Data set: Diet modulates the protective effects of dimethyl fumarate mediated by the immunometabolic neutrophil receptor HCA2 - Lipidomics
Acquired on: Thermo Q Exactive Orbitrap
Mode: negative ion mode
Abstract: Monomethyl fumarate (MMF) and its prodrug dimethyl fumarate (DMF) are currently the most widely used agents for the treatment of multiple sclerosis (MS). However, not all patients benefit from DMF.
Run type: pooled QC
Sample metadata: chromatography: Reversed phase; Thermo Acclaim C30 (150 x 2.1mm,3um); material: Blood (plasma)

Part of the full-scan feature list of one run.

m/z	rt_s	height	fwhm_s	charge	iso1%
919.6185	595	2.9e5	13	1	53
976.5538	595	2.6e5	13	1	44
1133.5007	595	2.6e5	10	1	45
791.6087	595	2.1e5	13	1	47
987.6063	595	1.6e5	13	1	63
1201.4886	595	1.5e5	13	1	56
1044.5430	595	1.4e5	13	1	66
1112.5316	595	1.0e5	13	-	-
1055.5931	595	1.0e5	13	-	-
961.4776	595	8.0e4	13	-	-
1180.5222	595	7.1e4	13	-	-
1029.4648	595	6.7e4	13	-	-
1123.5816	595	6.3e4	11	-	-
1337.4624	595	6.3e4	11	-	-
987.4995	595	6.1e4	8	-	-
1097.4530	595	5.7e4	11	-	-
962.5402	595	5.3e4	16	-	-
981.5013	598	5.9e4	11	-	-
339.2004	598	4.5e4	29	-	-
1246.4578	598	3.8e4	16	-	-
832.5150	600	2.4e5	13	1	47
777.5425	600	2.3e5	13	1	43
900.5024	600	1.3e5	13	1	55
845.5303	600	9.9e4	13	-	-
968.4897	600	9.8e4	13	1	52
913.5176	600	7.6e4	13	-	-
708.5490	600	7.2e4	13	-	-
394.8914	600	4.9e4	24	-	-
315.0421	600	3.4e4	21	-	-
848.5482	603	2.6e5	12	1	56
1036.4764	603	5.6e4	10	1	61
952.4957	603	5.3e4	19	-	-
916.5359	603	4.9e4	12	-	-
1104.4630	603	4.1e4	10	-	-
873.5531	606	2.3e5	13	1	52
520.9116	606	7.5e4	27	-	-
602.9154	606	3.4e4	12	-	-
1074.5114	608	1.0e5	32	-	-
774.5463	608	8.8e4	10	-	-
1142.5010	608	8.1e4	38	1	51
588.8996	608	7.2e4	23	-	-
726.5475	608	6.9e4	13	-	-
1007.5246	608	6.5e4	26	1	49
656.8877	608	5.0e4	15	-	-
941.5417	608	3.8e4	10	-	-
534.9273	608	3.6e4	10	-	-
790.5421	610	2.9e5	16	1	56
1088.5281	610	2.8e5	13	1	48
1016.5453	610	2.7e5	13	1	58
1084.5319	610	2.0e5	13	1	59
1156.5166	610	2.0e5	13	-	-
1152.5180	610	1.3e5	13	-	-
1224.5038	610	1.2e5	16	-	-
806.5381	610	1.2e5	13	1	58
1220.5057	610	9.5e4	10	1	67
1292.4905	610	9.5e4	10	-	-
1360.4803	610	7.3e4	10	-	-
1288.4939	610	7.1e4	13	-	-
1210.4891	610	6.8e4	30	1	56
858.5292	610	5.5e4	10	-	-
452.9240	610	3.5e4	15	-	-
778.5792	613	3.1e5	11	1	62
1042.5615	613	2.4e5	17	1	57
858.4907	613	2.2e5	11	-	-
1126.5427	613	1.9e5	26	1	67
1110.5491	613	1.7e5	11	1	51
926.4775	613	1.6e5	11	-	-
1194.5327	613	1.3e5	38	1	58
762.5678	613	1.2e5	38	1	54
1178.5364	613	9.9e4	13	-	-
1262.5203	613	8.7e4	35	1	75
767.5442	613	8.6e4	24	-	-
1372.4789	613	8.5e4	17	1	60
1736.1346	613	8.2e4	11	1	113
1250.5206	613	7.4e4	11	-	-
1246.5224	613	7.3e4	10	-	-
1182.5335	613	7.1e4	13	-	-
1805.1249	613	6.6e4	14	-	-
1440.4671	613	6.6e4	8	-	-
1872.1041	613	6.1e4	11	1	102
316.9480	613	3.5e4	21	-	-
1236.5010	616	2.2e5	17	1	64
1059.5586	616	1.8e5	23	-	-
910.5807	616	1.8e5	17	1	43
1046.5556	616	1.6e5	14	1	40
1304.4893	616	1.4e5	17	1	65
816.5193	616	1.2e5	27	1	57
924.5908	616	1.2e5	23	-	-
978.5682	616	1.2e5	20	-	-
992.5777	616	9.9e4	23	-	-
1114.5443	616	9.8e4	14	-	-
1690.1632	616	9.8e4	11	1	108
1622.1750	616	9.2e4	15	1	74
1049.5293	616	8.8e4	12	1	66
913.5554	616	7.6e4	11	-	-
1668.1501	616	7.5e4	11	1	95
1117.5176	616	7.4e4	11	-	-
872.6019	616	6.8e4	13	-	-
981.5430	616	6.7e4	17	1	70
820.5484	616	6.6e4	11	-	-
1596.1590	616	6.5e4	11	1	101
1827.1435	616	6.3e4	14	-	-
1318.5070	616	5.1e4	13	-	-
1898.1187	616	4.6e4	11	-	-
1763.1495	616	4.4e4	18	-	-
1116.5093	616	4.1e4	16	-	-
1042.4960	619	2.1e5	9	1	48
774.5321	619	2.0e5	18	1	55
1110.4830	619	1.7e5	9	-	-
845.5665	619	1.2e5	12	-	-
1068.5083	619	7.7e4	19	-	-
1026.5250	619	6.5e4	15	-	-
1730.1580	622	3.1e5	12	-	-
1799.1464	622	2.8e5	16	1	68
1758.1698	622	1.2e5	18	1	70
1228.4831	622	1.2e5	15	-	-
1733.1589	622	1.1e5	18	-	-
1099.5443	622	1.1e5	12	-	-
1937.1141	622	5.1e4	17	-	-
1183.5295	622	4.5e4	23	-	-
892.6083	625	3.3e5	16	1	48
955.5556	625	3.3e5	16	1	55
1286.5159	625	2.6e5	12	1	70
1916.1463	625	2.6e5	12	-	-
868.5641	625	2.4e5	12	1	57
1004.5394	625	2.4e5	12	-	-
936.5519	625	2.3e5	16	-	-
960.5953	625	2.0e5	12	-	-
1688.1881	625	1.8e5	12	-	-
1816.1173	625	1.6e5	21	1	97
1023.5433	625	1.6e5	12	-	-
895.5824	625	1.5e5	16	-	-
1072.5257	625	1.4e5	12	-	-
1354.5054	625	1.3e5	12	-	-
802.6166	625	1.3e5	12	-	-
1814.1502	625	1.3e5	15	1	51
1745.1644	625	1.3e5	18	-	-
1096.5701	625	1.3e5	12	-	-
1678.1817	625	1.2e5	15	-	-
1028.5833	625	1.2e5	12	-	-
1747.1645	625	9.9e4	18	-	-
1884.1065	625	9.9e4	21	1	109
1115.5396	625	9.0e4	21	-	-
1060.5657	625	7.8e4	23	-	-
1894.1509	625	7.7e4	18	-	-
2046.0866	625	7.0e4	18	-	-
1928.1016	625	5.8e4	18	-	-
1680.1400	628	2.6e5	22	1	102
1748.1293	628	2.3e5	18	1	108
728.5608	628	1.9e5	15	-	-
1025.5260	628	1.6e5	28	-	-
1093.5137	628	1.2e5	19	-	-
1161.4994	628	9.6e4	12	-	-
1952.0904	628	8.7e4	21	1	95
1186.4908	628	6.9e4	21	-	-
1842.1299	632	2.8e5	13	1	106
864.6117	632	1.8e5	15	1	57
836.5821	632	1.7e5	13	-	-
1910.1222	632	1.6e5	12	1	110
1280.4913	632	1.0e5	22	-	-
405.1891	632	9.8e4	39	-	-
1674.1091	635	3.2e5	12	1	97
815.5999	635	2.7e5	15	-	-
2434.6874	635	2.5e5	13	-	-
930.5222	635	2.2e5	16	1	56
1742.0986	635	2.1e5	16	-	-
1212.5018	635	2.1e5	15	1	62
2465.7259	635	2.0e5	23	-	-
1022.5541	635	1.7e5	19	-	-
1759.0852	635	1.6e5	16	-	-
998.5084	635	1.6e5	16	-	-
1657.1443	635	1.5e5	16	-	-
1603.1628	635	1.4e5	20	-	-
864.5340	635	1.4e5	16	-	-
1906.1010	635	1.4e5	19	-	-
1562.1334	635	1.2e5	22	1	91
1630.1268	635	1.1e5	15	1	66
2503.6812	635	1.0e5	16	-	-
2732.6355	635	1.0e5	16	-	-
1831.0897	635	9.3e4	20	-	-
2041.0630	635	7.6e4	16	-	-
1588.1500	638	2.6e5	16	1	93
1622.1060	638	2.5e5	13	1	101
1554.1218	638	2.5e5	13	1	114
1647.1522	638	2.0e5	13	1	85
293.1758	638	2.0e5	88	-	-
952.5100	638	1.9e5	13	-	-
804.4540	638	1.8e5	16	-	-
1690.0970	638	1.7e5	13	1	107
934.5343	638	1.6e5	16	-	-
2396.7125	638	1.5e5	13	-	-
812.5415	638	1.3e5	13	-	-
2543.6873	638	1.3e5	13	-	-
1694.1097	638	9.3e4	13	-	-
745.5034	640	3.1e5	20	1	59
1581.1419	640	2.1e5	13	1	83
954.5688	640	1.9e5	16	-	-
2476.6852	640	1.7e5	13	-	-
2663.6467	640	1.6e5	16	1	158
1715.1447	640	1.6e5	13	-	-
1716.1186	640	1.6e5	13	1	126
1578.1641	640	1.4e5	19	-	-
2613.6596	640	9.2e4	13	-	-
2485.7041	645	3.3e5	13	1	120
862.5342	645	2.9e5	16	1	48
1905.0888	645	2.5e5	16	-	-
1862.1197	645	2.2e5	23	1	100
2553.6909	645	1.9e5	29	1	174
957.5429	645	1.4e5	16	-	-
1973.0800	645	1.3e5	16	-	-
1853.0854	645	1.0e5	19	-	-
900.5867	647	3.1e5	10	-	-
844.6060	647	2.5e5	20	1	51
2537.7185	647	2.0e5	14	-	-
1931.1120	647	1.5e5	29	-	-
2621.6887	647	1.2e5	51	1	204
2629.7149	651	3.1e5	32	-	-
2374.7365	651	3.1e5	23	1	99
2441.7238	651	2.4e5	20	1	142
2399.7431	651	2.3e5	26	1	136
2467.7273	651	2.2e5	29	-	-
2509.7105	651	1.9e5	32	1	116
1887.1193	651	1.9e5	16	-	-
2535.7275	651	1.8e5	14	-	-
2603.7058	651	1.4e5	36	-	-
2646.6743	651	1.4e5	20	-	-
2689.6739	651	1.3e5	27	1	94
1690.2019	655	2.2e5	12	1	124
984.5513	655	2.1e5	16	1	58
795.5165	655	1.9e5	12	-	-
1654.1555	655	1.8e5	12	1	143
1681.1740	655	1.7e5	12	-	-
914.5501	655	1.4e5	37	-	-
1815.1755	655	1.0e5	12	-	-
949.5977	655	9.8e4	16	-	-
1810.1114	658	2.8e5	16	1	86
1878.1016	658	2.2e5	16	1	106
1722.1419	658	1.9e5	12	1	118
1749.1557	658	1.9e5	12	-	-
939.5691	658	1.8e5	16	-	-
2620.7001	658	1.5e5	16	-	-
1759.1924	658	1.4e5	12	-	-
1052.5355	658	1.4e5	16	-	-
1817.1419	658	1.4e5	12	-	-
2756.6690	658	1.4e5	34	-	-
1790.1306	658	1.3e5	19	1	129
2532.7256	658	1.3e5	28	-	-
1883.1688	658	1.2e5	12	-	-
2626.7113	658	1.2e5	28	-	-
982.5386	658	8.4e4	12	-	-
1003.5259	658	8.1e4	29	-	-
1194.5298	661	3.3e5	12	1	78
912.5509	661	3.3e5	16	-	-
2004.1198	661	2.6e5	9	1	132
1004.5814	661	2.4e5	20	1	70
2815.6913	661	2.4e5	16	-	-
1072.5689	661	2.3e5	16	-	-
2745.7016	661	2.2e5	12	1	146
980.5370	661	2.0e5	16	-	-
2695.7071	661	2.0e5	12	1	107
1007.5532	661	1.6e5	12	-	-
2507.7391	661	1.5e5	12	-	-
2601.7125	661	1.2e5	32	-	-
2691.7005	661	1.2e5	37	-	-
2712.6962	661	9.7e4	16	-	-
1955.1102	661	8.7e4	16	-	-
1948.0902	664	1.4e5	12	-	-
2576.7251	664	9.0e4	16	-	-
2790.6868	664	7.9e4	16	-	-
2630.7236	667	3.1e5	12	1	104
1741.1411	667	2.8e5	16	-	-
1913.1345	667	2.8e5	28	-	-
2699.7057	667	1.9e5	34	-	-
1809.1274	667	1.7e5	19	-	-
2656.7239	667	1.3e5	19	-	-
2667.6961	667	8.8e4	32	-	-
2669.7122	667	7.2e4	19	-	-
2459.7356	670	2.4e5	12	1	109
2376.7550	670	1.8e5	12	1	95
2527.7217	670	1.5e5	25	1	145
859.6200	670	1.5e5	16	-	-
2444.7452	670	1.4e5	12	1	117
1824.1525	670	1.2e5	37	-	-
2600.7082	670	1.1e5	35	-	-
2598.7022	670	9.2e4	16	-	-
2550.7138	670	8.9e4	19	-	-
1630.1977	673	2.9e5	13	-	-
960.5488	673	2.7e5	21	-	-
1633.1738	673	2.5e5	16	1	101
829.9638	673	2.4e5	21	2	114
1762.1150	673	2.2e5	18	-	-
1699.1893	673	2.2e5	16	-	-
1078.7678	673	1.8e5	18	-	-
2565.7531	673	1.7e5	16	-	-
1764.1173	673	1.6e5	16	-	-
2392.7451	673	1.5e5	13	1	106
2485.7557	673	1.4e5	13	1	127
1129.5909	673	1.4e5	19	-	-
1768.1741	673	1.2e5	22	-	-
2418.7531	673	1.1e5	12	-	-
1701.1599	677	2.5e5	25	1	72
872.6033	677	1.3e5	13	-	-
2623.7185	677	1.3e5	28	-	-
1146.7544	677	6.5e4	26	-	-
1830.1056	680	2.9e5	18	1	78
1898.0824	680	1.8e5	19	1	83
838.5554	680	1.7e5	24	1	65
1744.1369	680	1.5e5	24	1	81
850.5621	680	1.4e5	15	-	-
2554.7275	680	1.4e5	16	1	131
1814.1263	680	1.3e5	19	1	95
2615.6932	680	9.1e4	16	-	-
888.5507	683	3.3e5	16	1	49
2673.7052	683	2.9e5	28	1	124
862.5965	683	2.4e5	15	-	-
1688.1000	683	2.4e5	12	1	123
1769.1498	683	1.9e5	24	1	76
2741.6837	683	1.7e5	31	1	172
1028.5370	683	1.7e5	28	1	64
1766.1752	683	1.5e5	19	-	-
792.5568	683	1.4e5	12	-	-
942.6079	683	9.0e4	19	-	-
1795.1387	683	7.8e4	16	-	-
1904.1435	683	6.5e4	16	1	147
956.5401	686	3.0e5	20	1	47
2024.1087	686	2.7e5	16	1	102
931.5529	686	2.5e5	14	1	52
980.5859	686	2.4e5	28	1	61
970.5045	686	2.0e5	14	-	-
915.5717	686	1.8e5	28	1	50
983.5573	686	1.7e5	17	1	49
2810.6813	686	1.5e5	12	1	95
1837.1322	686	1.5e5	22	1	100
1811.1193	686	1.3e5	14	-	-
1038.4916	686	1.2e5	10	-	-
1879.1108	686	1.1e5	14	1	76
1835.1668	686	9.9e4	23	-	-
1912.1209	686	9.9e4	14	-	-
1010.5956	686	9.4e4	17	-	-
1946.0879	686	8.8e4	10	-	-
1024.5276	689	3.0e5	17	1	50
1048.5707	689	2.6e5	20	1	49
1116.5607	689	2.0e5	20	1	61
1051.5435	689	1.9e5	20	1	56
1184.5479	689	1.7e5	17	1	56
2092.0934	689	1.7e5	13	1	102
2160.0811	689	1.1e5	11	1	102
1097.5283	689	1.0e5	13	-	-
999.5395	689	9.6e4	10	-	-
1078.5829	689	8.1e4	17	-	-
1106.4773	689	7.7e4	10	-	-
1067.5299	689	6.8e4	13	-	-
2039.1237	689	6.7e4	10	-	-
1374.4935	691	2.4e5	17	1	58
1092.5146	691	2.0e5	19	1	59
1160.5026	691	1.6e5	17	1	58
854.6454	691	1.4e5	27	-	-
876.5388	691	1.4e5	13	1	62
1119.5337	691	1.4e5	19	1	53
1058.5614	691	1.3e5	21	1	51
1252.5358	691	1.3e5	22	1	79
940.5565	691	1.3e5	32	-	-
991.5777	691	1.1e5	19	-	-
1320.5251	691	1.0e5	14	1	63
1187.5181	691	1.0e5	19	-	-
1126.5473	691	8.9e4	17	-	-
1388.5126	691	8.6e4	14	-	-
1146.5727	691	8.0e4	12	-	-
921.6335	691	7.9e4	10	-	-
1255.5066	691	7.9e4	15	-	-
1232.4966	691	7.4e4	13	-	-
1214.5590	691	6.3e4	12	-	-
1364.4647	691	5.8e4	14	-	-
1368.4701	691	4.9e4	12	-	-
1498.9035	693	3.1e5	12	1	84
471.3854	693	2.8e5	10	-	-
892.6096	693	2.1e5	15	1	63
1112.5010	693	2.0e5	31	1	55
1180.4857	693	1.5e5	16	1	65
1442.4832	693	1.5e5	17	1	61
1248.4746	693	1.1e5	13	1	60
1164.5155	693	1.1e5	16	1	61
1228.4877	693	1.0e5	17	-	-
1510.4704	693	9.6e4	14	-	-
1316.4606	693	7.9e4	10	-	-
944.5273	693	5.9e4	10	-	-
1323.4973	693	5.7e4	14	1	71
1432.4547	693	5.3e4	9	-	-
1300.4854	693	5.2e4	17	-	-
1452.4354	693	4.0e4	7	-	-
1457.5015	693	4.0e4	9	-	-
1318.4611	693	3.8e4	9	-	-
1384.4484	695	7.2e4	7	-	-
1618.9485	695	4.6e4	9	-	-
762.5680	697	1.5e5	20	1	44
789.6156	697	1.1e5	14	1	43
1391.4822	697	4.6e4	9	-	-
1524.4931	697	3.9e4	9	1	71
1436.4570	697	2.8e4	7	-	-
1440.8611	699	2.6e5	19	1	82
